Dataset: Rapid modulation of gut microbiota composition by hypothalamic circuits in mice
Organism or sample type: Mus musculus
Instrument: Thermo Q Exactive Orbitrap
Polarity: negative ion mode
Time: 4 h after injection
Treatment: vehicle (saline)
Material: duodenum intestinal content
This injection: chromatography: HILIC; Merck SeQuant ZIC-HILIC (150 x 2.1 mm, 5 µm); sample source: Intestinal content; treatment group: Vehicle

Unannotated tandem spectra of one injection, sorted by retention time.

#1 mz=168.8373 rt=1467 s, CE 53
61.988: 1000, 122.896: 934, 91.993: 890, 96.959: 562, 53.974: 453

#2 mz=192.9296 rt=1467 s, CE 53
90.934: 1000, 91.992: 635, 61.988: 612, 179.894: 427

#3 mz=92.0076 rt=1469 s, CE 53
52.353: 1000, 73.051: 979, 74.337: 975, 71.251: 934, 88.781: 924, 62.512: 860, 53.511: 777

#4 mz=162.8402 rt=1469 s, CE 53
162.840: 1000, 61.988: 108, 105.249: 32, 125.753: 30, 83.782: 29, 108.874: 28, 65.519: 27, 50.135: 24, 60.545: 24

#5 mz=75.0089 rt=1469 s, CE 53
75.009: 1000, 71.963: 78

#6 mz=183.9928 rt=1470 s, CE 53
68.996: 1000, 69.999: 368, 57.976: 198, 113.990: 163, 112.987: 109, 109.138: 71

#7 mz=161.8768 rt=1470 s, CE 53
143.867: 1000, 161.877: 627, 81.031: 264, 94.781: 233, 99.549: 218, 157.313: 216, 55.368: 178

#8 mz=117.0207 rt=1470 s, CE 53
73.030: 1000, 91.991: 388, 117.021: 214, 99.927: 201

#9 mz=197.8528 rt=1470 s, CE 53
61.988: 1000, 172.948: 38, 56.912: 36, 186.036: 34, 69.984: 31, 56.046: 27

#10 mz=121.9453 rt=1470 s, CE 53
61.988: 1000, 94.031: 294, 91.993: 145, 67.904: 140, 111.111: 131, 58.038: 123

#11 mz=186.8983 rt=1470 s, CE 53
61.988: 1000, 122.896: 360, 91.991: 90, 137.158: 63, 161.884: 60, 145.141: 58, 76.062: 55

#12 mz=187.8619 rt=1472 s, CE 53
61.988: 1000, 141.869: 666, 159.880: 406, 187.862: 67

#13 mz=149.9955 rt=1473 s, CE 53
60.022: 1000, 128.823: 962, 76.689: 892, 65.308: 866, 75.470: 849, 81.944: 817, 58.311: 807

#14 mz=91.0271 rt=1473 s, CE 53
65.052: 1000, 53.652: 1000, 51.315: 972

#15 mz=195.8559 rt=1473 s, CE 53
61.988: 1000, 132.822: 82, 91.991: 78, 69.092: 63, 90.006: 63

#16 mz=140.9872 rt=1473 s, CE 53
107.135: 1000, 72.605: 849, 71.281: 761

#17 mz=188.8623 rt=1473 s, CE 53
61.988: 1000, 142.870: 376, 160.880: 260, 124.893: 190, 91.989: 159, 127.903: 115, 109.876: 97

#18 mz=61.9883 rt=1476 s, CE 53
61.988: 1000

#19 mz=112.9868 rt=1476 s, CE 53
68.996: 1000, 112.987: 36

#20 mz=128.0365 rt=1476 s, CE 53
128.037: 1000, 113.149: 100, 99.957: 91, 61.279: 84, 62.316: 84, 55.640: 75

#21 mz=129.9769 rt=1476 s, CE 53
61.988: 1000, 91.992: 59, 126.878: 29, 88.041: 26

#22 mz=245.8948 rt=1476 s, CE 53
61.988: 1000, 91.990: 25

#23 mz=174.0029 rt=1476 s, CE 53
61.988: 1000, 115.857: 99, 128.036: 97, 91.989: 96, 126.985: 95, 130.080: 87, 92.025: 80

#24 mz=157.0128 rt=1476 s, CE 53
89.025: 1000, 86.718: 401, 78.143: 281, 64.521: 243, 53.617: 242, 65.455: 237, 69.794: 229, 97.935: 221, 54.852: 211, 68.743: 211, 53.084: 210

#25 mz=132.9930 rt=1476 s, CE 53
68.996: 1000, 112.987: 228, 89.889: 203

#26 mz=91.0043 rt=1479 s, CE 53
66.820: 1000, 60.441: 998, 66.059: 943, 69.799: 862, 67.240: 845, 52.772: 818, 58.887: 805, 51.138: 792

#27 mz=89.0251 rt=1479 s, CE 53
89.025: 1000, 87.010: 26, 85.806: 20, 59.952: 19, 61.553: 18, 55.649: 18, 51.579: 17

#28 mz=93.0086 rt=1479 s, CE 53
65.014: 1000, 93.010: 787, 69.992: 478, 51.077: 443

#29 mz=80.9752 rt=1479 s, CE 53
71.677: 1000, 63.714: 916, 66.822: 899, 62.143: 882, 52.767: 855, 64.623: 821, 63.426: 811, 52.062: 810, 52.073: 760, 50.593: 741, 51.193: 740

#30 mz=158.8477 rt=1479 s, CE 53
158.848: 1000, 134.914: 595, 103.038: 561, 90.112: 505

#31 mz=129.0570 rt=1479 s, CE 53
84.944: 1000, 76.776: 148, 125.671: 147, 61.426: 146, 126.349: 144, 52.459: 133, 117.019: 132, 84.948: 131, 65.675: 129, 52.545: 128, 54.110: 123, 56.296: 119

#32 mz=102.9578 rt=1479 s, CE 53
84.636: 1000, 71.744: 939, 91.992: 911

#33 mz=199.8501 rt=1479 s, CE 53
61.988: 1000, 64.914: 53, 55.983: 51, 59.068: 47, 80.058: 46

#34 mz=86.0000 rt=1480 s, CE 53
86.000: 1000, 61.139: 389, 63.576: 376, 59.665: 341, 59.717: 340, 61.859: 335

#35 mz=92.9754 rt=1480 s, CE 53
60.534: 1000, 73.509: 918, 86.820: 913, 53.871: 897, 72.100: 888, 72.011: 849, 68.963: 820, 55.134: 804

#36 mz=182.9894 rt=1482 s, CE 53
68.996: 1000, 112.987: 242

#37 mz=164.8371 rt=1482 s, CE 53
164.838: 1000, 78.960: 152, 91.994: 121, 63.255: 91, 86.675: 84, 144.368: 83, 62.485: 75, 75.813: 68, 51.178: 61

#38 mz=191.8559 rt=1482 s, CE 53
61.988: 1000, 145.864: 391, 163.874: 331, 91.989: 69, 63.992: 43, 115.918: 42

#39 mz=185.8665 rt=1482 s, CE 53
61.988: 1000, 139.874: 670, 157.885: 521, 91.991: 230, 173.110: 117, 57.976: 105, 76.079: 85

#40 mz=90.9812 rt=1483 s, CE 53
61.822: 1000, 62.671: 859, 56.510: 813, 72.334: 789

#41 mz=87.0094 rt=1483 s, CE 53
87.009: 1000, 66.734: 585, 75.918: 562, 71.829: 537, 54.435: 519, 56.620: 494, 51.583: 458

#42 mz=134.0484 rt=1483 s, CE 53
134.049: 1000, 107.038: 260, 82.033: 152, 123.934: 149, 65.015: 138

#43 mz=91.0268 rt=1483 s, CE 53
87.784: 1000, 55.519: 937, 50.240: 926, 66.310: 922, 53.042: 861

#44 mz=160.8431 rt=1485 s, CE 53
160.843: 1000, 75.334: 25, 82.652: 22, 120.516: 21, 86.010: 21, 125.052: 20, 96.448: 20, 64.541: 18, 58.855: 17

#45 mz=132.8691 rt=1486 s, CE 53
132.869: 1000, 68.996: 779, 85.035: 135, 85.085: 134

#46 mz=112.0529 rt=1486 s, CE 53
112.053: 1000, 91.990: 147, 62.974: 99, 60.014: 92, 72.064: 89

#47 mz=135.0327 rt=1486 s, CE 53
92.026: 1000, 135.033: 844, 65.015: 522, 89.025: 386, 66.010: 276, 60.012: 134

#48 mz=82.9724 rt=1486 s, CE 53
60.890: 1000, 78.151: 889

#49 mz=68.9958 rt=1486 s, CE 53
53.825: 1000

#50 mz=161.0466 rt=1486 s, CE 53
73.030: 1000, 91.994: 915, 128.931: 859, 90.929: 700

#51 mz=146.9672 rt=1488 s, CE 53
61.988: 1000
